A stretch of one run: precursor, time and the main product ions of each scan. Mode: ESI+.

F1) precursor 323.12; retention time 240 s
m/z 305.0873|1000; 279.0399|181; 306.1597|165; 277.1087|118; 287.0363|88; 261.0654|78; 278.0544|63; 291.2411|51; 263.0681|50; 293.0565|35.

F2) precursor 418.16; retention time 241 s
m/z 400.0103|1000; 401.0061|573; 382.9503|263; 374.2098|216; 372.0812|123; 382.1886|123; 356.2456|66; 354.9292|60; 357.2413|58; 373.4293|49.

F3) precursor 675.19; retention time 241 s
m/z 657.2570|1000; 656.1958|355; 666.7726|202; 631.1396|195; 613.1565|120; 639.1234|116; 630.3167|72; 320.2044|71; 577.2456|56; 658.0190|56.

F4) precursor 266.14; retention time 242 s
m/z 248.0694|1000; 220.0577|124; 222.0136|98; 206.0451|94; 249.1069|72; 238.1462|56; 204.0392|46; 221.1647|36; 230.2712|34; 224.1747|34.

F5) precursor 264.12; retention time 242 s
m/z 246.1106|1000; 218.1787|174; 220.1681|170; 247.1422|149; 228.1188|98; 204.1104|87; 160.0477|86; 236.2419|64; 190.1221|64; 206.2076|49.

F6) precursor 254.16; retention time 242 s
m/z 209.0045|1000; 236.0893|824; 235.0992|133; 237.0140|114; 208.0977|112; 194.2453|65; 210.1127|54; 218.1307|44; 180.0471|43; 182.0650|37.

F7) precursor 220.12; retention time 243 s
m/z 202.0034|1000; 220.1216|736; 89.8944|255; 184.0243|197; 174.0337|185; 176.0669|163; 192.0665|93; 203.0802|57; 161.0631|53; 178.0273|51.

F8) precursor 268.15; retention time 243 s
m/z 250.0406|1000; 222.1054|226; 250.9368|169; 224.1087|133; 208.0867|122; 240.0381|80; 206.1379|73; 232.0991|66; 225.9691|57; 194.1368|57.

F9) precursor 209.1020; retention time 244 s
m/z 191.0126|1000; 163.0283|446; 209.1008|270; 191.9816|93; 165.0695|52; 150.0734|51; 180.9665|50; 166.9825|45.

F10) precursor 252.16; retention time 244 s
m/z 234.0349|1000; 235.0869|114; 206.0344|82; 208.0284|73; 190.1319|58; 216.0980|56; 207.1553|52; 192.0811|45; 224.0737|43; 209.0725|31.

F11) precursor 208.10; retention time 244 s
m/z 190.0135|1000; 191.0332|230; 179.9962|181; 163.9729|145; 162.0760|141; 165.9960|117; 166.9098|82; 148.1211|69; 193.1306|54; 163.1117|50.

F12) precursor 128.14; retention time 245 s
m/z 110.9337|1000; 85.9672|177; 71.9100|170; 100.9983|165; 110.0101|115; 99.9083|107; 58.9408|41; 86.9099|34.

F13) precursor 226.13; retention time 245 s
m/z 208.0421|1000; 209.0541|566; 179.9995|135; 168.1129|117; 190.0225|85; 182.0882|66; 198.1931|63; 193.9757|50; 166.0011|49; 164.1007|39.

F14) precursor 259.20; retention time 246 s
m/z 111.9492|1000; 241.1026|482; 200.0729|141; 242.0028|131; 213.0418|112; 189.0982|81; 231.1486|63; 172.0542|60; 215.1029|56; 171.0840|49.

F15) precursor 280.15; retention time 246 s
m/z 262.0670|1000; 234.1292|217; 263.1337|185; 236.0770|181; 252.1676|74; 220.2153|74; 244.1643|67; 235.1749|51; 206.0018|46; 238.1175|43.

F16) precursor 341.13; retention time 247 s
m/z 323.0385|1000; 295.0169|151; 324.0948|146; 305.0433|110; 297.1067|85; 279.1165|62; 253.1576|61; 322.3048|52; 296.0477|49; 182.0014|48.

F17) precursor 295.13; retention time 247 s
m/z 277.0619|1000; 276.1981|156; 251.0119|136; 278.1512|135; 249.0263|112; 208.1306|108; 233.0962|69; 234.0317|57; 267.0329|51; 250.1467|45.

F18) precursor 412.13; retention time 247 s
m/z 394.0851|1000; 395.1383|233; 376.0504|127; 350.2381|85; 393.1525|85; 376.9950|81; 366.0976|80; 368.1862|79; 367.0416|50; 348.2184|35.

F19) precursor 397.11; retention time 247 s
m/z 379.0393|1000; 380.0937|143; 351.0422|116; 361.0961|91; 353.1550|80; 378.2748|68; 335.0859|56; 316.9308|50; 369.0874|38; 387.4638|34.

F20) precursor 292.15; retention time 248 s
m/z 274.1096|1000; 274.9158|134; 248.1164|70; 246.0746|64; 256.0976|50; 273.0020|49; 128.0277|43.

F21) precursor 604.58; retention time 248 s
m/z 586.0458|1000; 587.1963|657; 560.1085|238; 569.0721|173; 568.1835|160; 561.1816|126; 543.2117|84; 524.2576|84; 559.2466|78; 550.3164|78.

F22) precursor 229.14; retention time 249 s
m/z 211.0162|1000; 115.9767|312; 212.0661|201; 128.9023|140; 146.9026|129; 193.1472|116; 184.0526|93; 70.0106|77; 182.9767|77; 201.0803|74.

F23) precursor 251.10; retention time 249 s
m/z 233.0837|1000; 232.0757|217; 189.0570|149; 207.0565|137; 204.9959|114; 234.0275|92; 161.0010|59; 206.0354|59; 190.0592|47; 204.2177|44.

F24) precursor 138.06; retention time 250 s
m/z 95.8859|1000; 120.9568|730; 96.9582|541; 120.0226|526; 109.8607|494; 111.1063|189; 92.9378|83; 94.9137|76; 72.0915|65; 123.0627|53.

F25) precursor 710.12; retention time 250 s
m/z 692.1270|1000; 691.0770|450; 692.8740|167; 666.3074|163; 701.3484|148; 674.0336|139; 648.2570|118; 463.0747|112; 604.3063|100; 647.6111|90.

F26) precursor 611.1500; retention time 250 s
m/z 593.0383|1000; 592.2664|269; 567.2151|256; 594.1117|222; 575.0254|176; 575.9591|153; 556.9772|111; 549.2159|90; 531.1745|78; 564.7220|58.

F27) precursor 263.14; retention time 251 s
m/z 245.0772|1000; 217.0864|437; 246.0503|331; 219.0149|150; 218.0775|135; 244.1235|128; 220.0914|95; 204.0455|78; 235.0309|76; 201.0285|58.

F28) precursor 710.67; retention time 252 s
m/z 692.2249|1000; 693.2287|500; 666.1071|407; 667.3407|152; 674.1026|141; 646.1104|129; 651.2079|103; 691.5911|97; 549.8604|93; 675.3535|91.

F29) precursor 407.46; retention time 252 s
m/z 389.0922|1000; 390.1647|605; 371.1479|151; 363.2656|149; 361.2115|111; 372.0653|102; 364.1406|90; 345.0921|82; 346.0766|56; 362.0616|52.

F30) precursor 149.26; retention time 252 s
m/z 130.9456|1000; 86.9726|346; 121.0759|273; 104.8971|224; 108.0576|221; 105.9071|155; 126.0142|152; 107.0163|137; 104.0947|124; 93.0610|99.

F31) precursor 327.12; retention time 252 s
m/z 309.0954|1000; 283.1313|166; 310.1603|157; 281.0987|126; 282.0124|77; 291.0642|73; 308.2058|67; 267.0354|63; 268.2576|42; 265.1283|39.

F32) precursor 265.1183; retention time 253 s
m/z 247.0770|1000; 218.9913|173; 221.0697|143; 248.0666|86; 203.0215|54; 228.9731|39; 237.1745|38; 220.0733|33; 205.0539|32.

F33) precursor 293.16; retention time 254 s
m/z 275.1129|1000; 274.1163|912; 276.1276|139; 249.2029|96; 247.1782|89; 257.1082|57; 256.1400|47; 248.0268|45; 265.0573|45; 231.1187|42.

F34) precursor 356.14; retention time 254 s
m/z 338.0677|1000; 339.0617|248; 320.0933|128; 337.2249|128; 310.1002|127; 312.1124|100; 321.0749|76; 294.1360|65; 296.0587|65; 311.1370|55.

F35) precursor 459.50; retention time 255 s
m/z 441.1329|1000; 442.1266|616; 422.9933|248; 415.1497|212; 423.9416|161; 414.0807|96; 450.0008|90; 413.0400|84; 396.9018|83; 398.1342|77.

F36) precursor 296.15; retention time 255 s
m/z 277.9819|1000; 279.0580|231; 277.0794|167; 252.0502|156; 250.0103|126; 251.1025|91; 268.0233|74; 248.9463|73; 260.1012|72; 234.1855|68.

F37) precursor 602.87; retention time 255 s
m/z 584.1246|1000; 585.1755|952; 567.1370|399; 559.2518|276; 586.1227|199; 558.3090|188; 523.2122|92; 541.1824|90; 566.0623|85; 566.6023|81.

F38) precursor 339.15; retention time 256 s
m/z 321.0554|1000; 322.2133|237; 295.2048|124; 303.0514|124; 293.0148|104; 277.0170|70; 320.2144|46; 294.0334|45; 279.1129|43; 275.0754|35.

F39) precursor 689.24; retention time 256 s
m/z 671.1388|1000; 670.3221|312; 645.1517|275; 653.0789|239; 672.1101|177; 635.7966|153; 642.8923|100; 557.0971|90; 592.4691|88; 646.3185|87.

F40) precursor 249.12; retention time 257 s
m/z 231.0580|1000; 205.0786|229; 232.0519|212; 203.0914|212; 221.2085|175; 204.1441|162; 230.0919|150; 193.0331|75; 207.1324|73; 164.0023|73.

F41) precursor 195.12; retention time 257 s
m/z 177.0036|1000; 133.0150|596; 88.9276|416; 151.0035|225; 177.9562|211; 138.0430|207; 149.0841|150; 152.9268|140; 167.0177|120; 153.9353|85.

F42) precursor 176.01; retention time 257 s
m/z 158.0120|1000; 130.0252|467; 158.9860|405; 148.0443|328; 134.0634|155; 157.1609|113; 139.9483|69; 120.1458|62; 132.9815|53; 145.9951|48.

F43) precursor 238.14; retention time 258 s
m/z 220.0064|1000; 179.0313|515; 192.0397|134; 221.1366|117; 180.0418|97; 178.0296|77; 176.1410|67; 194.0538|66; 210.1028|57; 229.1522|47.

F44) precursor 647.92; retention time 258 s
m/z 630.1223|1000; 629.0844|650; 612.0514|297; 603.0664|285; 613.3170|213; 604.2093|189; 611.2563|96; 600.6940|90; 601.2770|83; 593.4645|75.

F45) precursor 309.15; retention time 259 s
m/z 291.1113|1000; 292.1155|243; 290.1805|197; 265.0709|161; 263.1397|119; 273.0935|96; 264.0562|96; 247.0699|92; 249.0352|58; 262.0900|52.

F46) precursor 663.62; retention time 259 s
m/z 645.1178|1000; 646.1939|475; 619.1581|220; 620.1570|186; 602.1310|160; 628.1346|133; 601.0323|93; 647.1630|92; 627.0715|87; 629.1037|83.

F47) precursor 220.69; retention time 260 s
m/z 203.0161|1000; 201.9857|953; 174.0271|196; 177.0281|182; 175.0144|180; 192.0103|172; 175.9820|132; 203.9380|123; 177.9956|115; 178.9701|101.

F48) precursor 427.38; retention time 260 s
m/z 409.0634|1000; 410.1168|402; 381.0475|125; 383.1063|112; 391.0230|101; 365.1868|78; 381.9865|51; 384.1207|48; 391.9905|41; 399.0500|36.

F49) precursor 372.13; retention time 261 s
m/z 354.0846|1000; 355.0546|426; 353.1549|201; 336.0934|153; 326.1409|118; 328.1460|108; 337.0009|94; 335.1343|57; 311.0942|56; 344.2305|50.

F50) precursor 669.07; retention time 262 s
m/z 651.1269|1000; 650.2212|327; 624.1494|281; 633.1441|210; 625.0938|201; 652.0162|101; 514.1255|73; 615.2675|68; 609.3793|62; 491.0379|61.

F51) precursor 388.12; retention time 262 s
m/z 370.0876|1000; 371.0498|361; 351.9788|212; 352.9554|156; 342.1247|148; 344.2400|135; 328.0413|49; 326.0495|48; 356.0935|48; 308.1174|47.

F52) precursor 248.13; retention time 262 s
m/z 230.0300|1000; 231.0004|45; 204.0962|33; 188.0678|30.

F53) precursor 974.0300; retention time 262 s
m/z 810.6465|1000; 706.8047|956; 929.3803|854; 955.2048|794; 641.0557|765; 894.1223|584; 680.2822|553; 652.8042|490; 779.3458|439; 792.4857|423.

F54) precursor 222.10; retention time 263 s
m/z 147.9859|1000; 204.0923|488; 101.9483|232; 179.9983|102; 203.1329|87; 176.0657|77; 199.0266|77; 178.1096|66; 130.0280|58; 194.1108|58.

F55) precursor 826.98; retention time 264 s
m/z 808.9203|1000; 808.1998|354; 790.2010|321; 530.1280|209; 782.4357|178; 781.1372|159; 609.1861|139; 761.2841|130; 805.3225|122; 762.4014|118.

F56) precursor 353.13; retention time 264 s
m/z 335.0857|1000; 336.0560|227; 334.2957|185; 307.0464|134; 316.9868|123; 309.1294|105; 308.1536|57; 293.0397|56; 291.1436|47; 306.2321|35.

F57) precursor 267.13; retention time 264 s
m/z 249.1233|1000; 221.0490|177; 250.0819|165; 223.1735|75; 230.9943|68; 239.1432|63; 222.1252|52; 205.1318|41; 207.0732|41; 193.0664|38.

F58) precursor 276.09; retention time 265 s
m/z 258.0945|1000; 258.9804|252; 230.1017|203; 257.0577|176; 232.0857|160; 248.0175|141; 240.1242|135; 216.0607|95; 214.0932|78; 217.0743|69.

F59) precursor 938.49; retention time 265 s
m/z 920.1530|1000; 892.9370|722; 828.5967|411; 920.8239|401; 902.0337|357; 916.7319|306; 884.2662|265; 706.2582|248; 894.1666|225; 536.3394|202.

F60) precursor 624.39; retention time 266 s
m/z 606.1129|1000; 607.0314|418; 588.0400|206; 589.1663|206; 580.2402|112; 562.2860|99; 614.9863|93; 578.1888|89; 579.1128|80; 565.4446|76.

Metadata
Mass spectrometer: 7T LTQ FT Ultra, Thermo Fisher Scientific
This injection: run type: pooled QC; method: reverse phase LC, positive ESI, FT-ICR
Dataset: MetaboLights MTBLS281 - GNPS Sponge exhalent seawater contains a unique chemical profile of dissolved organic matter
